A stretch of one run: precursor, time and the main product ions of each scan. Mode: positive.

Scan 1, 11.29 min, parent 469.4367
m/z,Relative
200.953,19.27
226.952,7.54
256.071,7.54
263.276,8.35
363.363,7.23
394.362,7.23
438.251,7.71
466.317,15.57
466.535,100.00
466.823,8.03
467.290,11.88
467.322,28.42
467.423,10.12
467.538,92.63

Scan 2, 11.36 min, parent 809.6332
m/z,Relative
147.114,27.56
158.962,24.50
226.949,100.00
229.122,27.56
230.993,28.06
299.189,26.53
329.035,30.11
430.917,26.03
555.217,79.10
581.237,26.03
582.240,32.15
583.236,37.26
717.895,25.00
718.418,25.00

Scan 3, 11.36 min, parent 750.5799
m/z,Relative
129.073,8.16
226.946,13.73
228.030,8.53
474.375,8.72
528.858,8.53
634.900,8.35
693.343,8.91
695.346,16.32
706.197,9.09
709.377,100.00
710.382,67.92
711.383,76.42
712.385,40.99
748.591,11.87

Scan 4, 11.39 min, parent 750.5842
m/z,Relative
226.952,10.13
430.910,7.26
456.838,6.54
494.566,16.36
695.346,8.18
696.343,5.32
709.378,100.00
709.612,5.11
710.383,74.66
711.004,5.32
711.381,51.66
712.383,28.74
713.381,8.39
747.851,11.86

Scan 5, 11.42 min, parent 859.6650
m/z,Relative
214.156,50.42
226.949,58.68
294.941,39.68
329.026,66.97
336.935,44.64
583.250,100.00
584.244,52.08
604.214,48.76
686.914,53.72
699.457,44.64
792.588,51.24
856.720,50.42
857.684,42.16
859.676,64.49

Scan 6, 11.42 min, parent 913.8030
m/z,Relative
226.950,73.54
313.283,34.44
362.923,37.77
465.225,37.77
495.578,55.64
580.254,47.05
591.270,68.89
637.308,37.10
639.281,39.74
659.365,100.00
775.519,39.08
783.429,49.02
909.641,41.74
911.535,33.79

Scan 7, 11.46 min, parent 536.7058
m/z,Relative
308.900,69.01
336.936,70.40
441.279,70.40
454.791,73.22
467.157,71.83
467.801,70.40
494.211,77.47
495.531,70.40
520.684,80.29
530.658,71.83
532.378,85.94
533.380,81.68
533.418,84.47
534.373,100.00

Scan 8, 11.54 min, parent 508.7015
m/z,Relative
149.116,32.30
155.035,32.30
226.945,32.30
242.278,31.55
243.286,32.30
245.008,34.60
270.310,34.60
284.293,43.06
372.875,42.31
412.295,36.93
439.145,100.00
469.329,36.93
484.766,32.30
506.564,36.15

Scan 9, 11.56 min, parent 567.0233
m/z,Relative
159.001,15.55
227.005,98.97
228.005,11.37
229.011,9.67
295.011,39.09
363.014,100.00
365.021,15.55
431.020,65.48
432.022,14.38
499.017,8.76
533.484,7.32
563.491,8.63
564.579,9.41
564.741,10.20

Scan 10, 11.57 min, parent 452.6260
m/z,Relative
187.081,53.47
191.027,61.62
234.873,41.87
260.080,43.02
268.163,41.87
374.304,50.00
385.276,44.19
392.805,41.87
407.439,44.19
413.362,41.87
428.106,43.02
436.485,40.70
450.395,55.81
450.472,100.00

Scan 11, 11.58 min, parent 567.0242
m/z,Relative
158.971,5.75
159.040,27.66
215.246,5.75
227.061,88.72
229.062,8.26
233.276,5.99
295.084,40.84
363.100,100.00
364.102,10.66
431.119,37.26
433.115,7.18
479.772,8.39
530.779,5.87
564.939,6.95

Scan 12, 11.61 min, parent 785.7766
m/z,Relative
179.231,31.74
227.060,47.60
251.279,47.60
295.079,34.63
517.598,43.30
518.602,33.67
555.494,29.33
556.499,30.79
557.690,100.00
558.686,38.46
561.713,35.11
652.183,39.44
783.809,44.23
783.854,36.55

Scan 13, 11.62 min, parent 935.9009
m/z,Relative
159.040,37.35
227.060,100.00
363.103,54.02
499.146,34.50
565.522,40.81
567.159,33.32
635.182,35.06
654.599,59.19
659.604,40.81
907.265,39.67
932.061,48.86
932.936,42.54
933.053,87.93
934.041,86.20

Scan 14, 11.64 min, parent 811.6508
m/z,Relative
107.971,29.40
185.136,29.40
227.063,38.24
251.291,29.40
277.307,42.33
473.138,29.99
555.488,61.76
556.483,39.99
581.530,65.85
583.537,61.76
587.748,41.16
807.917,36.45
809.828,100.00
809.919,67.06

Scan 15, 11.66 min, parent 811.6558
m/z,Relative
224.203,26.99
227.059,66.12
271.119,32.27
291.294,28.05
353.425,24.86
431.111,41.80
555.487,46.02
567.150,28.57
581.520,44.99
583.534,68.79
742.845,26.46
745.196,41.80
808.261,32.82
809.833,100.00

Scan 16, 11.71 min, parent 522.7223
m/z,Relative
104.116,46.16
146.188,43.26
184.983,49.03
250.069,48.07
254.006,49.03
321.019,79.79
464.724,50.97
481.578,46.16
483.568,41.36
507.058,42.30
516.771,48.07
519.826,50.00
520.656,45.20
520.833,100.00

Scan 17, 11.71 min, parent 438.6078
m/z,Relative
101.980,64.98
217.212,73.30
227.067,63.30
313.057,61.67
325.393,71.63
356.410,63.30
357.316,68.33
371.337,100.00
372.363,68.33
435.460,64.98

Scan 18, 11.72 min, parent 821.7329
m/z,Relative
159.038,13.20
173.212,10.96
227.058,27.29
399.265,12.08
425.404,10.74
497.544,39.38
498.553,15.66
524.852,11.19
541.161,11.19
714.748,10.74
753.912,100.00
754.912,44.51
755.920,22.60
818.963,12.98

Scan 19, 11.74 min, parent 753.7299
m/z,Relative
475.558,7.21
497.548,62.07
498.549,17.18
689.872,8.22
690.862,7.21
693.688,14.49
694.696,5.32
696.674,6.67
709.721,100.00
710.726,68.92
711.724,82.62
712.727,40.70
713.723,11.05
751.761,4.92

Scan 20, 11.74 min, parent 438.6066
m/z,Relative
159.043,50.91
204.827,42.85
228.211,41.07
249.899,37.50
307.214,32.15
322.023,42.85
323.017,33.93
339.352,44.63
371.338,100.00
373.343,35.72
381.386,33.04
399.381,31.26
406.408,31.26
423.170,33.93

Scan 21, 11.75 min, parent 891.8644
m/z,Relative
125.155,9.87
130.118,10.43
227.062,24.95
295.083,18.62
355.089,11.36
431.125,13.96
497.558,17.88
689.861,11.55
753.913,100.00
754.919,48.80
755.915,18.62
756.913,14.71
888.009,18.44
889.118,11.73

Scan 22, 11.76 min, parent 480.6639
m/z,Relative
140.995,6.34
210.196,4.99
262.209,4.99
286.802,5.53
316.007,4.72
358.367,4.99
419.404,6.34
477.997,5.40
478.443,4.45
480.667,100.00

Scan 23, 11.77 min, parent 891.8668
m/z,Relative
133.018,8.44
227.011,26.00
304.367,8.94
309.177,9.27
494.690,15.06
497.421,12.74
521.494,7.78
690.659,8.11
753.729,69.53
754.732,33.11
755.739,16.88
789.673,9.27
889.883,10.43
891.865,100.00

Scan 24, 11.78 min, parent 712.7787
m/z,Relative
158.963,35.13
183.175,35.13
214.154,33.11
226.953,81.06
301.183,32.43
439.378,100.00
440.384,40.53
442.377,34.47
460.263,39.88
494.585,33.11
496.277,59.47
709.465,57.43
709.969,48.64
710.455,41.21

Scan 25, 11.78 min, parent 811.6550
m/z,Relative
270.983,55.15
277.169,37.25
288.997,55.15
555.221,91.72
556.218,47.59
583.252,100.00
584.249,42.07
589.477,59.30
615.408,41.36
808.611,44.13
809.452,73.78
809.516,57.93
809.659,57.24
809.761,41.36

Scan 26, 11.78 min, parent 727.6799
m/z,Relative
226.953,29.96
289.123,21.46
385.241,19.44
464.860,22.68
551.362,19.84
623.386,27.12
660.419,17.82
664.496,18.63
685.437,100.00
686.440,56.28
687.446,25.91
725.009,18.23
725.527,28.75
726.029,19.03

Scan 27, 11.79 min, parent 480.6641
m/z,Relative
172.984,76.38
242.284,56.94
387.236,50.00
393.353,50.00
403.937,72.24
414.257,52.80
435.710,48.62
438.468,58.36
455.091,55.56
459.708,72.24
477.394,55.56
478.412,61.12
478.529,100.00

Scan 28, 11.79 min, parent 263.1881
m/z,Relative
103.107,9.01
141.101,7.32
180.983,9.20
211.847,8.26
261.129,100.00
261.190,8.07

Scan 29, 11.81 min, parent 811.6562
m/z,Relative
158.961,47.75
226.954,52.25
271.988,62.59
447.906,36.76
555.212,39.36
557.229,42.58
583.251,100.00
586.245,42.58
640.447,37.43
808.571,75.51
808.615,41.93
809.439,50.97
809.538,50.97
809.653,49.68

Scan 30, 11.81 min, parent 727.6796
m/z,Relative
158.964,44.82
321.892,49.15
471.308,50.00
500.385,45.70
629.461,39.68
660.435,64.68
669.608,39.68
685.437,100.00
686.433,72.46
687.449,42.25
698.495,46.55
724.462,40.53
725.554,54.33
725.614,51.73

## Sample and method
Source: Cyanobacteria
MS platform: maXis
Preparation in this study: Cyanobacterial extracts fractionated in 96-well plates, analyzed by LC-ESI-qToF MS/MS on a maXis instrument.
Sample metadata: method: LC-ESI-qToF MS/MS, maXis
Project: Cyanobacteria
Accession: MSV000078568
